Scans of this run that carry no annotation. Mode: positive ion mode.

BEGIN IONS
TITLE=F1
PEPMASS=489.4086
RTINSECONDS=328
59.0632 16
71.0653 5
429.3572 19
489.4155 100
END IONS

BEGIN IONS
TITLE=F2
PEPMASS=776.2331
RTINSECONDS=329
223.0629 5
266.9984 5
281.0502 15
297.0815 5
341.0189 12
355.0712 33
371.1011 36
389.1128 3
415.0412 2
429.0873 19
445.1193 22
503.1076 15
519.1448 5
593.4541 2
717.4556 2
741.1943 18
776.2342 100
END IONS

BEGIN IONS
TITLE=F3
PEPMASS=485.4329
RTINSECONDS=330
59.0611 23
239.1823 7
450.3893 3
450.4377 30
467.3317 8
467.3576 15
468.4323 10
485.4341 100
END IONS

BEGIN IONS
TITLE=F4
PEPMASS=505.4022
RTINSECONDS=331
59.0611 16
59.0714 2
282.0580 2
505.4072 100
END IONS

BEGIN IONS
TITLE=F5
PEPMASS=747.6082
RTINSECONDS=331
184.0724 25
301.1399 16
469.3176 2
469.3621 12
491.3622 2
682.4794 1
689.5599 28
729.5698 3
729.6050 2
730.5432 2
741.5358 2
747.5991 100
END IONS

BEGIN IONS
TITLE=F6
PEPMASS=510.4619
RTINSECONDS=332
59.0632 20
184.0681 2
469.3427 25
475.4311 11
475.4604 8
493.4655 3
510.4579 100
END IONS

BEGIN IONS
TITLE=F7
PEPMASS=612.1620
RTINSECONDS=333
207.0267 5
207.0363 3
223.0621 12
267.0109 4
281.0531 58
297.0816 31
299.0634 5
355.0720 53
371.1016 10
400.9820 3
487.0590 2
595.1312 32
612.1589 100
END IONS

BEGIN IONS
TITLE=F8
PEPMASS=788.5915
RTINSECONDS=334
184.0724 13
730.5391 100
788.5897 30
END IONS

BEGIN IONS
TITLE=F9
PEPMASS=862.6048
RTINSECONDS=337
184.0726 10
802.5319 5
804.5513 100
862.6066 34
END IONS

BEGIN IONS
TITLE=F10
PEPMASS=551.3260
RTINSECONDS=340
327.0653 3
327.0857 12
383.1401 15
439.2021 56
495.2650 49
551.3329 100
END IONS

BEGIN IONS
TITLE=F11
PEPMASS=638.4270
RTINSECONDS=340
88.1139 5
279.1158 4
453.1286 6
509.1836 24
565.2316 12
565.2678 7
621.3115 100
638.4364 28
END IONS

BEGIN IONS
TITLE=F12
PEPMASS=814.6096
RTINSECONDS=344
184.0728 10
756.5522 100
814.6013 30
END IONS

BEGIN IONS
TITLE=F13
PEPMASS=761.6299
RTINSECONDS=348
184.0727 20
703.5730 100
END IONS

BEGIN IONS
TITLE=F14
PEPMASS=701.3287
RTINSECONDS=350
124.9993 15
184.0760 100
683.5853 34
END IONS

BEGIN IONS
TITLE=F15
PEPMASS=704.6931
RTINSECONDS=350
125.0002 7
184.0731 100
185.0761 44
686.5680 14
702.3289 6
END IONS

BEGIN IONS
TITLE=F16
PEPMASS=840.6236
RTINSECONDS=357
184.0729 11
782.5684 100
840.6188 28
END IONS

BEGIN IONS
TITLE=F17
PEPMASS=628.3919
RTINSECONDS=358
341.3056 14
342.3108 12
443.1861 6
499.2430 41
555.3035 34
611.3624 100
END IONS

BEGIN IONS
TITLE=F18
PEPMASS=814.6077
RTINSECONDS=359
184.0725 16
629.5360 8
756.5504 100
END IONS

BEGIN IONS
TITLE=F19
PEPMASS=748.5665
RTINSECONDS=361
184.0683 6
308.2897 1
528.5302 3
546.4877 1
607.4519 2
719.0190 2
732.5582 12
748.5676 100
END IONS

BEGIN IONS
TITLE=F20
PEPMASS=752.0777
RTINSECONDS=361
184.0723 5
568.5099 74
568.5380 7
569.5153 8
692.4944 100
693.5037 13
749.1462 8
749.2042 4
END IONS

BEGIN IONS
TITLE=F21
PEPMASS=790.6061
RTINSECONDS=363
184.0729 14
369.3508 7
732.5538 100
790.5953 44
END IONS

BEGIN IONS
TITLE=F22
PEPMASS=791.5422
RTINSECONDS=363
184.0730 13
732.5667 10
733.5505 100
754.5442 7
791.5497 15
END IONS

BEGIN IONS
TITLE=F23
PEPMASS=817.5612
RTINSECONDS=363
184.0734 16
645.4802 15
769.4819 14
806.5641 100
END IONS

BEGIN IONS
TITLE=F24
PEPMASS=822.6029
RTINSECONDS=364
184.0737 17
764.5539 38
822.6017 100
END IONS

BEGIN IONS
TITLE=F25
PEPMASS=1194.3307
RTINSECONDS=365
645.4780 5
754.5146 10
754.5401 33
769.4578 4
807.5462 4
807.5782 4
828.5496 76
829.5118 5
829.5635 5
1194.3312 100
END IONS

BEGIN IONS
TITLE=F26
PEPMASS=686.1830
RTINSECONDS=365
207.0321 4
223.0632 10
265.0272 3
267.0002 8
281.0515 23
297.0841 9
341.0229 5
355.0701 58
371.1015 43
373.0779 3
429.0878 8
669.1551 3
686.1838 100
END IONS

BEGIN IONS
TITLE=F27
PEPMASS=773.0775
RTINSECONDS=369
124.9989 6
184.0720 100
185.0815 33
186.0720 10
385.2695 20
388.2425 7
603.5220 8
604.5279 8
632.5236 9
681.5236 7
717.6009 7
739.5928 20
740.5895 28
758.5353 5
758.5792 33
763.5620 5
770.5704 21
773.0718 7
END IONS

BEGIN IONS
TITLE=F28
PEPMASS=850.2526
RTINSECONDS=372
223.0627 3
266.9960 3
281.0545 7
297.0767 2
341.0182 12
355.0704 33
371.1015 29
389.1230 2
415.0417 2
429.0865 14
445.1194 18
503.1099 4
519.1317 3
519.1514 2
577.1322 4
799.2264 2
815.2039 12
850.2490 100
END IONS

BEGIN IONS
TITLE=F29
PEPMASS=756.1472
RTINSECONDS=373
184.0765 100
END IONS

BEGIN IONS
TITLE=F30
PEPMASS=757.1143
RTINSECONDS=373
184.0730 100
496.3412 6
END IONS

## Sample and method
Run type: pooled QC
Method: positive mode QTOF
Project: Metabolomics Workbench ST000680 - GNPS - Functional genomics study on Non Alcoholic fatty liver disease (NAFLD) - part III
